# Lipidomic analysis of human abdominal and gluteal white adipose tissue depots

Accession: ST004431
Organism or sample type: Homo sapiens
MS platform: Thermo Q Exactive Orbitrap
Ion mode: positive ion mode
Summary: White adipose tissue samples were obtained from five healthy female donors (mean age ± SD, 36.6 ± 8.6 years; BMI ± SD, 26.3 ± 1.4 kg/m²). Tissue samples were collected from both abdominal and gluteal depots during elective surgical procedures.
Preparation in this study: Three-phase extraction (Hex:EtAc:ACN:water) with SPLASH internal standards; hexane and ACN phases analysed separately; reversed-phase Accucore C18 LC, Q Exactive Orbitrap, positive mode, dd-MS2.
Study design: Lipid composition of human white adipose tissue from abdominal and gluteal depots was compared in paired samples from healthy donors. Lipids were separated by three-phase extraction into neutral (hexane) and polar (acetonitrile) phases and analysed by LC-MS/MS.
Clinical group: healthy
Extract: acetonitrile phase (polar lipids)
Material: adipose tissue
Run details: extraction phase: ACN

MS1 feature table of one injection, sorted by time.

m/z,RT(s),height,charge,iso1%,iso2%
358.2006,1864,5.7e4,-,-,-
626.5368,1864,5.5e4,-,-,-
682.8072,1866,3.1e5,-,-,-
284.9107,1866,2.0e5,-,-,-
281.1737,1866,1.3e5,-,-,-
315.2536,1866,9.7e4,-,-,-
409.2725,1866,5.3e4,-,-,-
367.2465,1866,5.0e4,-,-,-
270.3161,1866,5.0e4,-,-,-
421.8892,1869,1.1e5,-,-,-
518.8844,1869,8.0e4,-,-,-
453.3263,1872,1.7e5,-,-,-
475.3107,1872,1.0e5,-,-,-
432.3327,1872,5.9e4,-,-,-
494.3547,1872,5.3e4,-,-,-
280.1630,1874,2.5e5,-,-,-
307.1903,1877,6.4e4,-,-,-
336.1293,1880,3.2e5,-,-,-
1090.7321,1880,5.4e4,-,-,-
701.7947,1880,5.2e4,-,-,-
354.2856,1882,2.2e5,-,-,-
536.1668,1882,1.6e5,-,-,-
293.2114,1882,1.4e5,-,-,-
571.4618,1882,1.2e5,-,-,-
269.2481,1882,1.1e5,-,-,-
832.2421,1882,8.9e4,-,-,-
269.1748,1882,6.4e4,-,-,-
353.9015,1882,6.4e4,-,-,-
356.3891,1882,6.1e4,-,-,-
325.2720,1885,5.0e4,-,-,-
614.8198,1888,3.4e5,-,-,-
625.8512,1888,1.2e5,-,-,-
336.2386,1888,6.6e4,-,-,-
305.1730,1888,6.1e4,-,-,-
794.8198,1888,6.0e4,-,-,-
413.2382,1888,5.7e4,-,-,-
309.2045,1890,2.0e5,-,-,-
818.7822,1890,1.9e5,-,-,-
359.8594,1890,6.1e4,-,-,-
654.8587,1890,6.0e4,-,-,-
682.8899,1890,5.9e4,-,-,-
644.4956,1893,1.3e5,-,-,-
268.1994,1893,8.8e4,-,-,-
295.2125,1893,7.9e4,-,-,-
473.3253,1893,5.8e4,-,-,-
654.5684,1893,5.7e4,-,-,-
348.9908,1896,2.1e5,-,-,-
954.7570,1896,1.2e5,-,-,-
265.1805,1896,1.1e5,-,-,-
308.2801,1896,1.0e5,-,-,-
426.2189,1896,8.2e4,-,-,-
698.5940,1896,6.5e4,-,-,-
803.5436,1896,6.2e4,-,-,-
341.0943,1896,5.9e4,-,-,-
837.7364,1896,5.3e4,-,-,-
746.8912,1896,5.2e4,-,-,-
349.0607,1898,2.5e5,1,26,-
618.3497,1898,2.3e5,-,-,-
429.2620,1898,1.7e5,-,-,-
888.7669,1898,1.1e5,-,-,-
450.8965,1898,9.2e4,-,-,-
353.2305,1898,7.6e4,-,-,-
600.8903,1898,5.6e4,-,-,-
464.8953,1898,5.5e4,-,-,-
418.3493,1898,5.3e4,-,-,-
267.2324,1898,5.3e4,-,-,-
275.2587,1901,1.8e5,-,-,-
752.7918,1901,1.5e5,-,-,-
363.3112,1901,9.9e4,-,-,-
740.7662,1901,9.7e4,-,-,-
283.2262,1901,7.4e4,-,-,-
531.4088,1901,6.0e4,-,-,-
350.9877,1904,2.2e5,-,-,-
252.9977,1904,2.0e5,-,-,-
684.8043,1904,1.9e5,-,-,-
820.7793,1904,1.3e5,-,-,-
810.7518,1904,8.0e4,-,-,-
614.9032,1904,7.3e4,-,-,-
767.7851,1904,7.2e4,-,-,-
263.1645,1904,6.0e4,-,-,-
302.1450,1906,3.8e5,-,-,-
548.8294,1906,2.4e5,-,-,-
291.2535,1906,2.1e5,-,-,-
866.7809,1906,1.7e5,-,-,-
838.7506,1906,1.5e5,-,-,-
385.2355,1906,1.4e5,-,-,-
255.2324,1906,1.3e5,-,-,-
268.2123,1906,1.1e5,-,-,-
352.9844,1906,7.8e4,-,-,-
1024.7419,1906,6.9e4,-,-,-
1034.7719,1906,6.6e4,-,-,-
283.1526,1906,6.4e4,-,-,-
584.5261,1906,6.0e4,-,-,-
363.1721,1906,5.5e4,-,-,-
410.8571,1909,5.0e5,-,-,-
570.4377,1909,9.2e4,-,-,-
846.4861,1909,7.6e4,-,-,-
891.7854,1909,6.5e4,-,-,-
370.2956,1909,6.2e4,-,-,-
326.3424,1909,5.8e4,-,-,-
650.8506,1909,5.8e4,-,-,-
330.2644,1909,5.7e4,-,-,-
1049.7634,1909,5.3e4,-,-,-
354.8951,1912,3.8e5,-,-,-
352.2467,1912,7.5e4,-,-,-
765.8378,1912,7.1e4,-,-,-
497.8319,1912,6.6e4,-,-,-
675.4157,1912,6.5e4,-,-,-
300.1142,1912,5.2e4,-,-,-
546.8324,1914,3.9e5,-,-,-
600.4691,1914,1.9e5,-,-,-
886.7691,1914,1.6e5,-,-,-
293.1965,1914,1.5e5,-,-,-
551.5041,1914,9.2e4,-,-,-
586.8715,1914,6.9e4,-,-,-
876.7389,1914,6.7e4,-,-,-
616.8169,1917,2.5e5,-,-,-
442.3022,1917,2.1e5,-,-,-
341.2327,1917,5.9e4,-,-,-
325.2001,1917,5.7e4,-,-,-
481.2847,1917,5.5e4,-,-,-
307.2255,1917,4.8e4,-,-,-
469.3940,1920,1.1e5,-,-,-
665.4618,1920,8.0e4,-,-,-
414.8506,1920,6.1e4,-,-,-
559.5183,1920,6.0e4,-,-,-
601.4724,1922,6.6e4,-,-,-
267.1209,1922,5.1e4,-,-,-
394.3024,1925,2.4e5,-,-,-
325.2928,1925,2.1e5,-,-,-
286.9077,1925,7.4e4,-,-,-
335.2212,1925,7.1e4,-,-,-
436.8591,1925,6.8e4,-,-,-
641.8390,1928,2.0e5,-,-,-
709.8262,1928,1.9e5,-,-,-
261.0773,1928,1.8e5,-,-,-
488.9567,1928,1.7e5,-,-,-
335.2564,1928,7.0e4,-,-,-
357.2042,1928,6.5e4,-,-,-
358.2016,1928,6.0e4,-,-,-
750.7947,1930,2.5e5,-,-,-
328.3580,1930,2.3e5,1,28,-
252.1892,1930,1.4e5,-,-,-
865.7697,1930,1.3e5,-,-,-
381.2255,1930,9.3e4,-,-,-
470.3337,1930,9.0e4,-,-,-
956.7548,1930,8.5e4,-,-,-
448.3513,1930,8.1e4,-,-,-
504.3210,1930,6.9e4,-,-,-
270.3161,1930,6.8e4,-,-,-
282.2798,1930,5.8e4,-,-,-
391.3418,1930,5.3e4,-,-,-
490.8704,1933,4.3e5,-,-,-
439.3833,1933,1.5e5,-,-,-
289.2743,1933,1.1e5,-,-,-
552.1982,1933,9.8e4,-,-,-
437.3467,1933,7.1e4,-,-,-
299.2222,1933,6.9e4,-,-,-
584.4744,1936,1.7e5,-,-,-
420.9689,1936,1.2e5,-,-,-
478.1793,1936,8.1e4,-,-,-
614.9032,1936,7.7e4,-,-,-
808.7538,1936,6.4e4,-,-,-
385.1787,1936,5.8e4,-,-,-
422.8825,1938,5.4e5,-,-,-
419.2479,1938,2.5e5,-,-,-
659.2885,1938,1.9e5,-,-,-
376.2702,1938,1.2e5,-,-,-
319.2849,1938,1.1e5,-,-,-
507.8604,1938,1.0e5,-,-,-
453.3989,1938,8.2e4,-,-,-
627.2374,1938,6.4e4,-,-,-
328.2485,1938,5.6e4,-,-,-
415.2734,1941,3.1e5,-,-,-
284.9939,1941,1.7e5,-,-,-
624.9316,1941,1.1e5,-,-,-
489.8769,1941,1.1e5,-,-,-
404.3015,1941,8.6e4,-,-,-
711.8236,1941,6.8e4,-,-,-
774.2741,1941,5.0e4,-,-,-
480.8417,1944,2.7e5,-,-,-
573.8513,1944,2.6e5,-,-,-
251.1630,1944,9.8e4,-,-,-
257.1000,1944,9.0e4,-,-,-
267.1579,1944,8.8e4,-,-,-
585.4777,1944,6.8e4,-,-,-
659.5142,1944,6.2e4,-,-,-
269.1740,1944,6.1e4,-,-,-
305.1727,1944,5.1e4,-,-,-
425.2158,1946,3.1e5,-,-,-
337.2354,1946,1.1e5,-,-,-
271.1157,1946,7.2e4,-,-,-
779.8116,1946,6.8e4,-,-,-
391.1079,1949,2.0e5,-,-,-
777.8137,1949,1.7e5,-,-,-
845.8011,1949,1.3e5,-,-,-
385.1548,1952,1.8e5,-,-,-
311.9297,1952,1.8e5,-,-,-
311.2567,1952,1.1e5,-,-,-
913.7877,1952,9.9e4,-,-,-
